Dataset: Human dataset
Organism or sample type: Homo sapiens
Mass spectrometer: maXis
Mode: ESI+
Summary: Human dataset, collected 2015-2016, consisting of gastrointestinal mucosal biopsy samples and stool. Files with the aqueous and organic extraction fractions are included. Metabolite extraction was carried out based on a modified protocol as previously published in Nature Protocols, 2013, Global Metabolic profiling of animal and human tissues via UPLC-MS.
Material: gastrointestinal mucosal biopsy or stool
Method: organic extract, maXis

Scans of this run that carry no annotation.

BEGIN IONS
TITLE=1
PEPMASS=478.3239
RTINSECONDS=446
478.3207 100
386.8882 23
357.2784 23
339.2861 23
337.7122 23
337.2722 37
279.9729 23
263.0256 27
262.9611 23
241.1040 26
239.1757 25
227.9398 26
199.0914 23
184.0709 23
184.0290 24
147.1173 24
119.0826 24
109.0999 27
END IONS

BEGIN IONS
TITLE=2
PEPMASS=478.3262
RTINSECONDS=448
478.3198 100
476.3252 63
451.0971 44
432.1401 44
423.9032 48
341.3062 44
247.0978 44
232.0790 46
218.0590 46
199.0858 48
184.0699 62
169.0264 46
154.0121 43
135.0438 48
131.0408 53
121.1064 45
119.0828 44
112.0470 50
END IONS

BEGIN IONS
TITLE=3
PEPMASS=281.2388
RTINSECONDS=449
239.1442 10
196.1710 11
195.1645 10
192.0833 10
186.9174 11
177.1533 12
167.0708 10
161.0625 11
158.9079 10
150.0209 26
149.0177 100
147.0648 10
142.0700 10
139.1036 17
135.1099 19
133.0973 14
109.0993 18
95.0816 12
END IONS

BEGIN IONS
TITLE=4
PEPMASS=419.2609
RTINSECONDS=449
419.2606 100
368.2008 9
341.0859 8
337.1871 9
305.2357 8
295.1892 9
239.0502 8
201.1268 9
188.9966 8
184.0723 18
181.0802 11
169.0317 8
163.0082 12
143.0573 8
142.0013 9
114.0981 8
112.0505 9
105.0654 8
END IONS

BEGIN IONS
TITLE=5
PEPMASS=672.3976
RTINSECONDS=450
615.3185 10
614.3403 16
613.3254 19
536.3882 9
490.3379 20
489.3969 20
489.3380 42
485.3771 14
467.3536 8
463.7177 10
376.2431 9
361.2679 8
328.2122 11
321.2307 8
300.1633 9
185.0706 10
184.0678 100
154.9149 8
END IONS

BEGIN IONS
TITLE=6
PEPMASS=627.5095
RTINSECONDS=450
625.0242 9
624.0038 11
560.0433 8
547.2332 9
541.1265 7
498.2777 8
331.0994 6
328.2247 18
327.2185 100
326.9926 7
325.2624 7
321.2313 23
257.1689 6
197.0135 8
185.0666 6
184.0665 10
129.0993 6
104.1085 7
END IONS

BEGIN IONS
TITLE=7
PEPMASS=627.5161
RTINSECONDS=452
625.0246 8
624.0047 10
478.3084 14
408.4221 8
341.2961 8
331.2176 12
329.2274 7
328.2229 31
327.2169 100
325.2071 8
321.2304 15
205.1697 7
203.1872 8
198.0325 8
184.0636 31
166.1268 7
135.0653 8
119.0835 7
END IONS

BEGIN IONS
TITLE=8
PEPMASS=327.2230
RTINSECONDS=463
327.2200 100
325.3202 11
325.2044 16
295.9153 11
279.1652 13
265.8960 12
263.8289 12
207.1423 13
186.2185 73
185.0501 12
177.1700 10
161.1308 10
153.0570 13
151.1351 11
145.0614 11
133.0611 15
118.9663 12
55.0496 11
END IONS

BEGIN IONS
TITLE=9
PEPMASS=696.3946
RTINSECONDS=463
694.4501 8
515.3555 6
514.8416 4
512.3889 9
511.3909 30
439.3323 4
341.2984 5
267.2683 5
227.1239 5
189.1035 8
185.0749 11
184.0697 100
171.0965 9
125.0970 7
END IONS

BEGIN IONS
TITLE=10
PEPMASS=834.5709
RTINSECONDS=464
834.5815 13
817.5830 7
816.5422 7
653.5258 10
652.5182 15
651.5300 21
577.5038 16
576.5004 10
575.6238 7
575.4900 14
511.4097 7
474.3909 7
207.9957 8
185.0730 13
184.0701 100
173.1738 8
136.0603 7
124.9987 8
END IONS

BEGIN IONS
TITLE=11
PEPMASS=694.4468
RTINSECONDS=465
694.4539 6
515.3555 4
512.3875 7
511.3855 15
327.2222 6
227.1211 6
185.0701 11
184.0692 100
END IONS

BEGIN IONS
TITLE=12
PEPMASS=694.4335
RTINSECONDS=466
694.4313 11
512.3803 5
511.3750 20
337.1911 4
327.2207 4
185.0699 8
184.0650 100
171.0963 6
104.1026 7
END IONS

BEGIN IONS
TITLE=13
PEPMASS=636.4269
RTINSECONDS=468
636.4305 7
634.4170 5
634.3666 6
497.3587 5
494.3768 6
493.3623 15
403.8588 5
330.2042 5
327.2137 5
186.0714 8
185.0709 12
184.0644 100
166.9997 5
160.9952 5
125.0908 5
124.9960 5
50.9566 5
47.0380 6
END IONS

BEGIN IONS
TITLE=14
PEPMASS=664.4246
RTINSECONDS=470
623.0060 7
621.9987 27
539.9948 7
510.3954 7
483.3555 8
482.3695 10
481.3624 30
416.1909 7
358.1326 8
327.2047 8
311.2938 10
215.1154 6
213.1036 9
185.0675 14
184.0641 100
174.8367 6
155.1022 6
119.0814 6
END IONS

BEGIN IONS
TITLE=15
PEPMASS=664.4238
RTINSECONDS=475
621.9989 17
515.1741 5
482.3673 5
481.3629 19
462.4148 5
445.5302 5
341.2880 9
327.2142 5
316.1382 5
264.2546 5
227.0270 4
185.0669 9
184.1101 9
184.0655 100
149.1024 5
149.0174 8
119.0748 5
105.9341 5
END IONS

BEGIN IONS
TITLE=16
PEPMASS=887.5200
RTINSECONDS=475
629.5204 26
628.5052 51
627.5033 100
626.4936 15
625.4892 15
606.5156 13
362.2560 13
343.2461 19
342.2852 40
341.2893 84
283.9855 22
283.0079 27
269.2442 12
267.2557 13
184.0654 13
147.1067 15
123.1113 13
97.1140 12
END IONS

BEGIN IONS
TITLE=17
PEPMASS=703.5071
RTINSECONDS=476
605.5294 8
561.4899 6
519.3484 9
517.3505 6
488.1260 6
340.2668 9
339.2762 24
313.2561 7
283.2639 7
279.2602 8
239.2130 7
186.0630 9
185.0684 13
184.0652 100
154.9966 7
124.9928 10
123.1116 6
84.8851 6
END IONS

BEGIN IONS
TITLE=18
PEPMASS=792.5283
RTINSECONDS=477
607.5272 15
606.5256 50
605.5217 100
603.5051 7
352.2644 13
342.2979 7
341.2845 16
339.2741 12
267.2556 6
266.2425 6
265.2404 10
247.2316 6
186.0705 6
185.0683 12
184.0643 36
111.1129 8
109.0977 6
97.0976 7
END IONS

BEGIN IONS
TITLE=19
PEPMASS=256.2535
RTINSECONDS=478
256.2531 100
254.1312 11
230.8733 13
205.0176 12
197.1204 11
195.1329 11
192.8685 20
189.8527 20
188.0540 12
187.1420 12
183.1178 13
176.8434 11
143.0328 11
130.1231 11
127.0443 13
107.0813 12
102.0852 10
93.0656 11
END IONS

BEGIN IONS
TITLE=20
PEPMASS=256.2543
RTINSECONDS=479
256.2537 100
254.2405 7
201.1546 7
193.8695 7
174.8574 7
171.1156 8
156.8805 10
153.1279 7
144.1313 13
137.0519 11
136.0485 8
131.0836 8
130.1141 7
118.0208 8
109.9932 7
109.1111 7
102.0874 12
95.0822 8
END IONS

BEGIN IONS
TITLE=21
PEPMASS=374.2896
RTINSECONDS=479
374.2866 100
335.1861 11
292.1028 8
289.2020 8
285.1681 12
284.1136 9
275.0570 8
269.1976 8
245.2179 8
203.0989 8
184.0718 12
163.0130 8
161.9995 8
134.9841 8
124.0293 8
123.0550 8
121.0932 8
119.0777 8
END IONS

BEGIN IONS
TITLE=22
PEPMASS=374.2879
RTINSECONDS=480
374.2874 100
372.1420 13
332.1896 11
316.2425 12
315.1865 11
311.8044 11
305.1920 11
303.1987 11
303.1623 11
265.0451 12
188.1196 11
165.1717 11
157.0957 12
138.1240 11
135.0761 11
133.0587 11
123.1142 11
107.0752 11
END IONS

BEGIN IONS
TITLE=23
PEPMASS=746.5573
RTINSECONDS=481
746.5664 5
607.5431 6
606.5245 10
605.5298 23
604.5112 9
603.5074 8
185.0708 10
184.0665 100
111.1167 4
END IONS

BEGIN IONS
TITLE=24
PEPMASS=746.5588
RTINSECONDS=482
746.5663 5
607.5366 6
606.5391 9
605.5266 23
604.5126 7
603.5082 13
341.2972 8
265.2451 5
185.0695 5
184.0667 100
111.1143 4
END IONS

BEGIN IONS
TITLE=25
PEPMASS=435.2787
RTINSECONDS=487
433.2966 21
433.2704 14
398.1134 10
345.2740 10
315.1368 10
314.1347 10
307.0376 11
257.9977 12
211.0277 11
199.0210 13
191.1766 15
187.0188 10
184.0695 28
169.0216 100
159.9844 11
147.1272 11
112.9974 49
53.9913 11
END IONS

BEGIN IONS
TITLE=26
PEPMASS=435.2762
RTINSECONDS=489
433.2755 16
361.1863 8
320.9343 9
258.1086 8
257.0877 12
256.0085 8
228.9783 10
195.9661 11
184.0699 16
183.1423 9
170.0289 12
169.0739 8
169.0215 100
155.0421 9
136.9268 9
113.0234 9
112.9980 41
109.1229 9
END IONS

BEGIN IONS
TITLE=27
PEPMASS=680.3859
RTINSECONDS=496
678.4500 7
497.3883 5
496.3853 22
495.3836 56
367.2580 7
254.1682 5
242.1315 6
229.1322 5
185.0688 11
184.0654 100
173.1087 5
155.1007 12
124.9990 4
109.0964 11
END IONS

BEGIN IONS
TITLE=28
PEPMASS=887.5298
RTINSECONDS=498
630.5118 15
629.5215 19
628.5109 61
627.5090 100
625.4974 10
395.3050 12
342.2910 24
341.2902 41
339.2833 15
287.2195 11
269.2124 21
267.2630 11
203.0897 10
184.0680 24
135.1051 10
119.0765 10
111.1130 10
109.0972 12
END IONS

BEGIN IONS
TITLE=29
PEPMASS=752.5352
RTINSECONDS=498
686.2885 15
612.5223 23
496.3757 17
495.3884 32
392.2767 60
389.2893 16
364.0965 15
363.2688 18
362.2651 29
361.2618 100
204.1731 17
203.1688 26
187.1455 14
184.0660 80
168.0583 15
133.0950 19
133.0559 14
119.0813 18
END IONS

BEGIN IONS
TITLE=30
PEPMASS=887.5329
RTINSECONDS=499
629.5223 32
628.5165 50
627.5099 100
627.4108 8
625.4927 12
342.2930 12
341.2935 41
339.2863 8
283.0086 17
271.2367 13
269.2224 13
265.2517 8
249.2467 9
203.1767 12
189.1564 11
121.0950 9
109.0966 17
105.0659 10
END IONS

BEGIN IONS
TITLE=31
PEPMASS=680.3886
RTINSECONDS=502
678.4433 9
496.3885 12
495.3866 36
242.1349 4
229.1349 5
185.0703 6
184.0671 100
155.0986 7
END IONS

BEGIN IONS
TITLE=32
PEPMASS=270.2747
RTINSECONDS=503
270.2737 100
252.2646 11
229.2093 9
215.1408 8
201.1553 11
187.1405 6
187.0997 8
186.1818 6
175.1620 7
159.0807 7
157.9746 7
152.9928 7
145.0933 10
136.9318 8
126.9685 7
123.0869 8
117.9592 10
116.1038 12
END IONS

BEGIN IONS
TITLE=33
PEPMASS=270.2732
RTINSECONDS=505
270.2730 100
255.1132 5
252.2627 8
227.1893 6
210.9464 6
199.1131 8
172.1674 5
167.1411 5
160.0972 5
149.1227 5
145.0952 8
135.0821 5
130.0914 5
123.1097 5
115.0527 5
109.1147 5
109.0967 5
88.0793 5
END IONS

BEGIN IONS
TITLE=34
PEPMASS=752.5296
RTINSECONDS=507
614.5512 17
613.5375 23
577.4985 17
573.4722 17
495.3826 21
457.3177 21
425.2040 18
392.2727 36
362.2602 40
361.2582 100
337.2654 23
312.3053 22
307.2910 28
203.1712 25
184.0673 93
149.0931 18
109.0954 22
98.9797 23
END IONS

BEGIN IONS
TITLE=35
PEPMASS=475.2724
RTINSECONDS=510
475.2714 100
381.3597 15
342.2881 18
341.2961 27
321.2010 14
316.1860 14
310.8469 14
299.2072 13
256.0960 16
232.9310 13
213.9316 18
191.1100 13
169.0529 13
164.1068 14
154.9417 14
151.0668 14
121.1050 19
114.0917 13
END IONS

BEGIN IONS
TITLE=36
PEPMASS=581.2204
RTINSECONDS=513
581.2212 44
579.3073 26
526.1643 24
525.1600 100
470.1156 27
469.1565 19
469.0988 60
393.0726 42
357.2182 19
346.1651 20
337.0102 25
301.1292 18
239.0383 26
217.1533 21
184.0643 37
179.0998 23
147.1107 21
141.0620 24
END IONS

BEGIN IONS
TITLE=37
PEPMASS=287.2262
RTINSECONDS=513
287.2272 100
285.2124 33
244.1678 12
220.8718 16
214.1599 14
202.1254 12
193.1477 12
190.1839 12
189.1184 11
161.1251 19
159.1087 24
157.0954 15
150.9427 15
149.0898 15
143.0823 12
135.0760 28
121.0972 15
91.0519 18
END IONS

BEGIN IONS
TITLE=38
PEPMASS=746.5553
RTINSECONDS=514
606.5289 13
605.5244 27
603.5084 12
185.0692 9
184.0655 100
111.1127 4
END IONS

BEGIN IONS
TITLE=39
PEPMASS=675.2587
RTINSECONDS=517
675.2599 86
665.1155 6
507.3520 8
478.0155 6
471.1542 9
471.1180 7
413.7938 6
409.1633 10
351.2449 7
349.2580 7
341.7174 6
337.2238 6
264.2442 6
185.0719 6
184.0665 100
179.1008 8
98.9807 11
75.9365 7
END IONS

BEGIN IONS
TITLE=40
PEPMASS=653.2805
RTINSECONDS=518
653.2795 95
651.5204 17
598.2208 23
597.2154 91
596.2128 18
595.2058 23
541.1542 18
377.2991 18
370.1783 43
369.1675 68
367.1507 51
353.0013 22
331.1249 23
327.2175 42
313.1084 100
184.0669 69
181.0196 37
147.1099 20
END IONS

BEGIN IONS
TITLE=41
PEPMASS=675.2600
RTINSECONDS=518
675.2614 79
673.2049 6
655.2856 7
506.3314 6
471.1154 6
411.1706 6
409.1552 11
376.3114 10
369.1631 7
351.2375 7
333.1559 6
331.2069 9
313.2628 13
254.2565 7
206.1904 6
185.0751 6
184.0654 100
148.1082 6
END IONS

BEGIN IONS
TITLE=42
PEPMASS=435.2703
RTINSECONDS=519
343.1743 9
337.1879 9
325.2722 9
320.1817 9
295.1776 10
249.2467 10
232.9681 9
229.8898 9
184.0698 15
169.0196 100
165.1614 9
159.1134 9
154.9340 13
151.0121 11
131.0840 9
123.1128 10
112.9970 31
109.0962 12
END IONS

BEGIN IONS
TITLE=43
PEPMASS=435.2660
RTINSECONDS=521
431.2095 11
375.2747 10
323.9070 9
313.2779 9
300.9888 9
278.9944 10
184.0711 16
179.0323 9
170.0259 10
169.0180 100
159.9626 9
159.0864 10
143.0794 13
139.0028 10
123.1174 10
121.0948 10
112.9961 19
104.1088 9
END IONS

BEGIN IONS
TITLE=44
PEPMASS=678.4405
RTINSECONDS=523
676.2493 8
675.2423 11
535.4000 7
496.3863 10
495.3799 39
478.2950 6
409.1546 6
409.0564 6
352.2390 8
351.2323 7
267.2607 8
242.1352 9
185.0706 10
184.0657 100
166.0558 8
155.0979 6
144.0561 7
109.0957 8
END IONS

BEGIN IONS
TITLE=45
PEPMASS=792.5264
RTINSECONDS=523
607.5252 11
606.5268 56
605.6077 5
605.5225 100
604.5133 8
354.2888 5
352.2704 9
342.2976 6
341.2862 6
339.2719 11
267.2551 5
265.2396 11
186.0674 6
185.0679 9
184.0648 56
155.0034 5
135.1116 5
109.0971 5
END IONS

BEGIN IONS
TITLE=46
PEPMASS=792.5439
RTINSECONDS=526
608.5499 4
607.5424 12
606.5385 53
605.5366 100
604.5250 9
603.5243 6
352.2768 14
341.2943 6
339.2850 9
267.2607 6
265.2463 10
186.0716 9
185.0728 6
184.0691 52
149.1284 4
111.1140 6
109.0991 4
END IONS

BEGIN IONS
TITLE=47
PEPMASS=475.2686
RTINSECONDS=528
472.3403 17
467.3218 12
420.2110 14
364.1550 23
363.1544 63
359.6615 12
336.9833 13
307.1545 13
307.0963 100
254.0507 12
251.0351 68
233.1428 11
222.9795 12
219.1906 12
214.8773 12
175.0059 20
173.1194 13
134.9747 18
END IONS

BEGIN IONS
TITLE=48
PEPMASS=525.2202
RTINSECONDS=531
525.2191 100
523.4062 6
472.4984 5
392.1639 5
391.1524 9
361.1831 5
361.1481 8
342.3015 5
341.2914 23
337.2023 5
267.2603 5
219.0533 5
173.0140 9
163.0213 5
155.0007 6
136.0607 5
111.1117 5
97.1073 6
END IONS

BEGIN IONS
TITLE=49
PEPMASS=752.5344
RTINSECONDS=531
611.5252 16
603.4963 13
497.2433 12
466.3189 12
392.2811 29
365.2934 12
363.2695 18
362.2687 29
361.2616 67
309.3063 13
294.3032 16
253.1343 12
204.0782 14
185.0670 32
184.0668 100
157.1032 11
133.0990 12
121.0987 12
END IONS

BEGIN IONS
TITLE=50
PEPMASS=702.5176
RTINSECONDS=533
563.5163 8
560.6650 8
554.5025 11
506.3441 11
364.2376 10
360.9207 9
340.2776 25
339.2779 56
336.9202 9
313.2562 11
282.2713 20
221.1359 8
204.0830 17
185.0709 11
184.0668 100
169.0193 12
138.0486 13
125.8756 10
END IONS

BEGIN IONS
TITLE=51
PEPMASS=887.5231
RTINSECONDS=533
629.5228 41
628.5094 37
627.5846 14
627.5030 100
626.4969 13
625.4930 14
603.5168 10
361.2634 10
342.2941 10
341.2890 59
339.2750 11
283.0067 26
267.2590 14
265.2438 10
203.1651 26
184.0647 19
175.1429 15
133.0952 10
END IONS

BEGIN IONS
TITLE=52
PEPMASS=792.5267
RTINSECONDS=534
607.5333 18
606.5267 45
605.6403 5
605.5234 100
604.5070 8
525.2068 5
354.2858 4
352.2694 7
341.2884 7
339.2740 9
267.2547 10
265.2428 6
186.0707 4
185.0698 9
184.0653 63
121.0955 4
111.1141 4
95.0809 5
END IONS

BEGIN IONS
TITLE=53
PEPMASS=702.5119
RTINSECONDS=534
554.4912 11
487.8275 10
397.4769 10
364.2381 14
351.2669 12
343.2515 11
340.2733 15
339.2708 46
314.2747 16
313.2591 33
283.2523 11
266.2701 13
265.2408 11
255.2242 10
204.0779 23
184.0659 100
179.1761 10
175.1442 14
END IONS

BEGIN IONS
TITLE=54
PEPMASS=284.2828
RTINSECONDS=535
284.2821 100
239.0745 12
231.1537 15
220.8539 15
211.1383 17
210.8765 15
202.8641 22
201.1518 17
180.1410 14
157.0930 12
143.0846 15
135.1118 14
133.0961 23
125.1289 13
116.0997 20
115.9592 24
109.0953 19
102.0869 20
END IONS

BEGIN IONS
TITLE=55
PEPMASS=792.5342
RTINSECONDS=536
607.5339 11
606.5271 47
605.5228 100
604.5144 5
421.2465 4
352.2715 5
341.2896 9
339.2756 6
267.2569 9
265.2431 7
186.0692 9
185.0693 10
184.0660 49
135.1119 5
109.0971 5
95.0828 4
END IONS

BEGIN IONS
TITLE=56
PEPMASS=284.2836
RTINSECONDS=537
284.2849 100
269.2130 21
220.8636 13
213.9384 12
207.1693 13
202.8585 12
185.8663 12
175.1400 12
173.1296 17
163.1394 16
159.9964 11
157.1032 11
150.8802 13
145.1014 17
121.0957 25
116.1025 13
107.0771 14
95.0849 21
END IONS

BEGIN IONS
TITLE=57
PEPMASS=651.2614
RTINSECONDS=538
651.2651 31
633.2583 45
578.2188 17
577.1917 50
522.1473 26
521.1322 44
506.3368 16
445.1072 19
389.0407 23
351.2282 17
285.1324 16
239.0312 20
227.0388 24
184.0666 100
183.1395 16
173.0682 18
147.0767 17
105.0508 16
END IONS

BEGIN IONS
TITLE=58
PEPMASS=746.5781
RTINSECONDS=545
606.5485 12
605.5376 35
604.5259 7
603.5189 12
185.0735 9
184.0701 100
END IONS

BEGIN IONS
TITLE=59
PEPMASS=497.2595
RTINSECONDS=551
497.2591 100
459.1985 14
442.2096 15
441.2025 53
385.1442 10
310.9945 10
309.1053 18
296.9531 13
294.9743 17
282.0564 9
274.9460 10
249.1216 11
243.2212 9
222.1691 23
206.9278 13
156.9571 10
152.0204 11
114.0880 12
END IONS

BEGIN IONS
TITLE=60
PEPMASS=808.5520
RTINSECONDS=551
808.5540 16
750.4815 5
749.4799 12
627.5044 5
626.4963 6
625.4930 14
603.5135 6
185.0671 5
184.0667 100
146.9766 28
END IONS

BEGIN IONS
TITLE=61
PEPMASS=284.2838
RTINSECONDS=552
284.2834 100
220.2059 6
201.1523 7
201.1179 8
189.1562 8
177.0872 6
171.1070 9
167.0756 8
163.1388 6
158.1502 9
158.0942 7
143.0790 7
135.1103 10
135.0760 7
116.1045 9
115.9598 7
102.0885 18
100.0772 6
END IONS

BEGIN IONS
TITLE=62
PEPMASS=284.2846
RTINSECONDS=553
284.2843 100
273.1353 5
245.2221 7
213.1649 5
210.8766 5
197.1219 4
194.9061 4
186.1787 5
169.9087 4
146.1044 5
144.1323 7
143.0801 5
135.1099 7
133.1017 6
107.0797 10
102.0861 7
97.0952 4
88.0669 4
END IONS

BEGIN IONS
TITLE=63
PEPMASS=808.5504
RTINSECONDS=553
808.5579 15
750.4802 5
749.4837 10
626.4950 5
625.4905 12
603.5141 5
184.0664 100
146.9770 16
END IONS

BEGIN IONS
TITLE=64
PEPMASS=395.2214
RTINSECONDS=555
331.1754 32
236.2386 35
213.0428 34
199.0010 63
195.0643 35
191.0004 35
189.0068 61
186.9854 37
185.0092 52
184.9865 74
184.0768 49
181.0528 34
174.9927 73
173.0107 89
170.9955 100
158.9945 38
131.0002 45
116.9760 60
END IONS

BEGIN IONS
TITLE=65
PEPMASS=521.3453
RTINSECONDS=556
521.3453 100
519.4156 3
519.2845 12
496.8328 3
464.2774 3
377.2622 2
363.1856 5
307.1318 3
306.9210 3
277.0074 3
203.1914 2
184.0784 3
141.0923 2
136.9976 2
135.0825 2
133.0686 3
112.9985 3
109.0283 2
END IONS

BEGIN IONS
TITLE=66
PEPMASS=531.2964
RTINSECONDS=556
529.4236 22
489.2148 18
363.1783 24
307.1189 15
295.1997 16
289.1378 20
263.1388 23
251.0594 17
249.0851 15
240.8872 13
237.1828 19
184.0784 15
165.1085 13
135.0914 14
133.0710 19
120.0949 29
119.0908 100
96.0869 13
END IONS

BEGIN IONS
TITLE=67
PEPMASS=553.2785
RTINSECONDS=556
553.2795 100
538.2701 6
506.3860 7
419.2009 5
381.1882 6
345.2274 6
331.2275 12
313.2132 15
300.3060 6
297.0763 5
295.2077 15
282.2884 7
270.2826 5
261.1211 5
213.0555 5
212.0875 6
191.0828 5
184.0862 7
END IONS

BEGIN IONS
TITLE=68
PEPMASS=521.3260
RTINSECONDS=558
521.3242 100
519.4251 4
519.2626 10
503.3369 3
474.6785 3
465.2609 4
413.9799 3
363.1750 7
339.2571 3
329.1671 3
328.2415 3
295.1887 3
265.2184 3
235.0003 3
227.0606 3
207.1393 3
203.0165 3
184.0771 3
END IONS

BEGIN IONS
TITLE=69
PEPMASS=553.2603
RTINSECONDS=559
553.2571 100
504.3387 10
497.2751 8
478.3329 11
419.1841 11
331.2193 12
313.2048 12
312.8718 9
300.2928 11
296.1953 9
282.9771 8
257.2502 8
240.0304 8
184.0789 13
175.0214 8
120.0903 9
119.0926 9
103.0782 9
END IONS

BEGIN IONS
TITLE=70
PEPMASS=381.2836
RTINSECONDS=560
381.2801 19
313.2024 30
265.2597 12
264.2586 20
247.0508 12
236.2324 46
228.1081 13
197.1250 14
185.0683 15
184.0687 100
177.1214 13
174.9800 13
169.0944 12
168.1729 14
164.9816 14
161.1413 13
156.0797 12
91.0563 13
END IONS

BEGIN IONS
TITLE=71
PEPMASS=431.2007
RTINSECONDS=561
431.2016 100
389.3334 7
341.2267 7
313.1578 7
243.1955 7
199.0065 8
194.1869 8
193.1523 9
185.0063 9
181.0281 7
173.1279 7
169.0176 10
164.1460 9
161.1269 7
158.9694 7
133.9236 14
113.0002 7
110.0944 7
END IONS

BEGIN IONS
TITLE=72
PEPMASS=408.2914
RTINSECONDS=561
363.2263 10
353.1555 19
325.1640 10
298.1084 17
297.0971 15
267.0995 11
264.2563 50
251.0942 12
250.1698 22
226.0629 12
206.1399 10
192.1262 12
184.0661 100
178.1101 10
175.0676 10
164.0960 13
149.0155 9
124.9940 9
END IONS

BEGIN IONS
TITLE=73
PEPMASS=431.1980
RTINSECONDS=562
431.2007 100
419.2285 15
363.8267 14
338.2022 12
226.1678 12
211.1605 12
187.0128 13
184.0626 16
173.1241 18
149.1214 13
139.1339 12
135.1096 12
133.9242 13
124.9972 20
119.0808 17
109.0946 12
109.0289 12
107.0799 12
END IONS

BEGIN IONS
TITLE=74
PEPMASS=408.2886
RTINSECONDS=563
353.1542 12
325.1666 20
297.0983 16
269.1053 11
265.2576 18
264.2563 45
250.1653 26
248.1511 8
226.0615 8
206.1440 8
184.0653 100
178.1087 11
164.0973 8
151.0653 11
150.0832 10
124.9987 10
104.1060 13
98.9795 10
END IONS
